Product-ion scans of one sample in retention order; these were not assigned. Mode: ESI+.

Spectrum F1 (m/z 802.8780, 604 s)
87.0443 158
117.0878 237
667.7921 160
783.5333 388
783.8809 196
784.2160 398
784.5455 194
795.5744 153
798.8336 160
799.2325 177
799.5038 129
799.5541 275
800.5779 436
800.6503 134
800.8168 168
800.8923 467
801.2127 572
802.8867 999

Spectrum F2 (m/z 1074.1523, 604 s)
988.6581 146
989.1740 108
989.6835 688
990.1868 999
990.6940 484
991.1927 248
991.6809 100
992.2064 48

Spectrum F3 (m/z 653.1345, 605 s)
99.0777 40
108.0872 78
115.0728 67
117.0904 82
166.1262 44
215.1464 51
337.1046 999
338.1058 161

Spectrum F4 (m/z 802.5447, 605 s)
81.0289 83
87.0416 316
99.0789 105
117.0922 100
203.1316 104
255.1578 116
447.2928 105
612.9009 93
783.5406 175
783.8734 152
786.8682 109
798.5847 86
798.8977 111
799.4637 100
799.5712 161
800.5570 449
800.8917 330
802.5403 999

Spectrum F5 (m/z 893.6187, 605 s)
87.0402 83
99.0794 96
117.0902 126
139.1123 64
157.1222 77
385.6658 73
496.3228 68
539.2321 139
621.4198 73
783.8708 102
802.2072 77
841.5664 93
841.8997 81
842.2324 68
889.6704 99
891.1332 142
891.6460 119
893.6226 999

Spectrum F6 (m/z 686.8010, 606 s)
99.0797 214
117.0905 228
233.1742 150
363.2345 136
389.2490 197
403.2361 167
409.2689 148
563.3777 146
621.4130 139
667.4544 670
667.7883 806
668.1166 491
668.4614 230
683.4479 193
683.4927 150
683.5276 143
684.5255 256
686.8027 999

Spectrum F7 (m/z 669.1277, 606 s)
667.1055 44
667.4555 999

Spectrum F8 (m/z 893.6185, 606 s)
87.0447 140
206.1580 68
215.1620 99
539.2454 96
540.2469 74
641.9407 104
783.8915 68
784.1910 84
840.2670 72
841.9142 179
842.2503 265
889.6661 72
890.6329 71
891.1440 170
891.6207 161
891.6574 143
891.7173 87
893.6191 999

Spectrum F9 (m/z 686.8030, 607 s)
117.0919 91
175.1349 71
186.1290 71
215.1463 70
233.1790 66
244.1730 63
247.8347 55
285.8490 53
363.9154 59
403.2463 154
467.3159 53
467.8087 54
667.4529 299
667.7945 394
668.1245 190
684.4767 81
685.1497 109
686.8015 999

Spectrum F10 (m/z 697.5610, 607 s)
87.0433 42
207.1350 54
336.7234 39
395.2448 48
411.2724 40
515.3266 39
657.7795 40
667.4607 69
668.1265 49
680.9805 39
694.8363 60
694.9732 125
695.2314 182
695.5008 118
695.7230 62
695.8895 41
695.9767 41
697.5590 999

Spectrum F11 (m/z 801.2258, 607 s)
87.0431 297
99.0818 292
203.1201 419
276.8421 240
313.2007 231
385.9663 193
437.2424 193
447.2986 236
487.3027 288
554.8853 212
783.8670 335
784.5663 283
792.9919 193
797.5560 325
797.6053 457
798.6066 259
798.6348 405
799.6081 999

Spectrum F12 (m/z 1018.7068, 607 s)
99.0837 76
302.7138 68
861.6199 68
932.1337 90
988.6541 91
989.6961 432
990.1933 225
990.6818 143
991.2059 123
1005.1688 72
1015.2383 173
1015.7175 241
1016.0472 91
1016.2166 153
1016.7028 165
1016.7562 117
1016.8088 99
1018.7130 999

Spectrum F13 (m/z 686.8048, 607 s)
99.0810 44
115.0809 83
285.8542 55
387.2441 48
389.2578 47
403.2400 69
447.2852 72
467.8025 47
553.3657 47
667.4570 132
667.7839 201
668.1275 156
683.5642 46
683.9463 55
684.8069 113
685.1405 53
685.1957 48
686.8051 999

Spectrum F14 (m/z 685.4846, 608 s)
81.0327 357
87.0433 721
99.0807 456
117.0896 615
244.1615 377
325.2145 371
399.2440 344
403.2453 516
437.2700 357
496.3363 423
667.4532 899
667.5125 371
667.7296 450
667.7869 496
668.1210 397
683.4371 371
683.5468 443
685.4902 999

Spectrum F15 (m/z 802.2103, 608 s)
87.0458 102
117.0913 148
203.1307 123
213.1081 91
258.1580 106
783.5580 153
783.8839 102
784.2402 145
784.5469 117
784.8870 105
787.2051 111
799.2380 113
799.5557 180
799.6208 279
799.9362 93
800.5664 278
800.6385 151
802.2114 999

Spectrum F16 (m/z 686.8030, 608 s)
81.0309 33
87.0429 46
99.0802 42
117.0915 63
175.1312 41
233.1756 35
244.1666 61
503.3170 35
505.3342 44
667.4549 115
667.7912 61
679.4615 35
683.4595 34
683.5462 40
684.4803 47
684.8067 43
685.1489 61
686.8018 999

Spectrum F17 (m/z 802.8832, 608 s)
87.0413 89
101.0725 74
175.1344 71
203.1270 81
365.1419 75
554.3784 77
679.4651 75
783.5363 189
783.8737 83
799.4689 82
799.5419 128
799.6288 134
800.4417 95
800.5458 236
800.6166 91
800.8967 337
801.2288 468
802.8809 999

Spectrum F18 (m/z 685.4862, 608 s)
81.0274 463
87.0456 516
99.0802 523
117.0919 999
233.1772 728
267.1755 490
302.2075 470
306.2035 582
371.2414 437
379.2317 529
387.2344 456
505.3487 437
561.3668 390
667.7905 920
679.4652 741
683.4238 404
683.4590 496
683.5234 569

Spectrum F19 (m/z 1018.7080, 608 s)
87.0450 74
117.0905 73
371.2400 61
447.3064 54
677.4636 43
853.5719 44
989.1517 49
989.6940 121
990.1951 212
990.6969 79
995.6903 54
1015.2115 100
1015.7115 128
1016.0472 49
1016.1297 51
1016.2350 141
1016.7357 169
1018.7079 999

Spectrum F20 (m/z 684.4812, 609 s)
81.0308 590
117.0914 999
186.1250 428
227.8130 675
339.1111 428
365.1410 558
366.1368 649
367.1448 999
438.2854 578
497.3354 558
514.3927 409
553.3454 422
621.4196 967
677.4482 454
679.4534 487
680.9745 551
682.5699 363
684.4875 629

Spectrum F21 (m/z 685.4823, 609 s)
215.1478 343
247.8285 594
305.8685 335
337.1096 299
436.7699 308
447.2824 546
467.3130 299
496.3227 537
503.3188 312
525.8513 348
561.3527 339
563.3710 326
603.4025 317
621.4119 383
667.4702 497
683.5208 348
683.5596 370
685.4796 999

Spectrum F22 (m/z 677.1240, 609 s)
337.1038 530
338.1111 95
365.1370 999
366.1381 195
661.4496 43
673.4543 46
675.4845 60
675.5313 57
677.1246 200

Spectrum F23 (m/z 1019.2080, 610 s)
81.0307 41
99.0816 31
117.0949 25
313.1967 22
677.4373 22
679.4513 21
680.4479 25
971.6668 23
990.2012 27
990.6898 27
1012.3867 25
1015.2109 54
1015.7197 74
1016.2205 100
1016.7303 137
1017.2320 52
1017.6931 503
1019.2108 999

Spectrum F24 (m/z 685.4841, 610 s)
81.0305 612
87.0430 612
99.0792 699
115.0713 566
117.0911 999
157.1199 572
175.1321 513
244.1671 579
371.2326 619
387.2372 539
409.2703 500
438.2885 572
445.2663 592
447.2940 506
505.3389 959
563.3718 692
679.4501 845
683.5089 759

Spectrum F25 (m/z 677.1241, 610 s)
117.0902 102
337.1026 545
338.1144 92
365.1355 999
366.1385 152
437.2820 51
674.5279 48
677.1238 187

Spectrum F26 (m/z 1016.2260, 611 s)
81.0328 307
87.0433 826
115.0748 314
117.0923 213
159.1413 213
389.2430 242
389.2686 238
505.3365 278
506.3418 184
679.4432 191
708.4709 188
737.4965 198
738.5031 242
795.5541 296
911.6318 220
930.6421 238
1013.7469 188
1016.2374 999

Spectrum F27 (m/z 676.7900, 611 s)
87.0436 41
117.0908 54
337.1045 450
338.1043 117
365.1377 999
366.1364 127
389.2507 77
438.7919 47
673.4725 58
676.7892 199

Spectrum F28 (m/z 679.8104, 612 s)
81.0310 45
117.0913 97
157.1230 44
175.1342 71
267.1796 57
337.1042 449
338.1092 103
365.1355 999
366.1392 220
389.2513 41
447.2921 43
525.3526 54
676.7914 189
677.1195 268
677.4135 181
677.4517 260
677.7907 88

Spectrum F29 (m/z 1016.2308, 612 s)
81.0310 195
87.0453 220
99.0804 378
117.0923 327
505.3376 160
621.4208 225
679.4567 199
735.4916 230
737.4991 401
793.5308 190
795.5411 280
912.6284 232
969.6659 213
994.6924 223
995.1780 185
1012.7380 162
1014.2429 278
1016.2163 999

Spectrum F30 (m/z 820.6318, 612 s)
95.1192 49
653.5208 204
654.5164 47
751.6200 47
780.8099 51
802.8781 102
803.2246 93
816.5104 104
816.5673 200
817.0283 55
817.0789 127
817.5536 108
817.6414 50
817.8787 97
818.0650 51
818.2589 49
818.6052 160
820.6282 999

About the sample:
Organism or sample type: Homo sapiens
Acquired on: maXis
Preparation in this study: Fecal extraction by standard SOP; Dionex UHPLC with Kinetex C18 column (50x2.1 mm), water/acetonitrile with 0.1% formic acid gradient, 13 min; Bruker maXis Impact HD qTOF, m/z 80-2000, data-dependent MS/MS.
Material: feces
Study: Danone fermentation study
Keywords: fecal, fermentation, fermented foods
Accession: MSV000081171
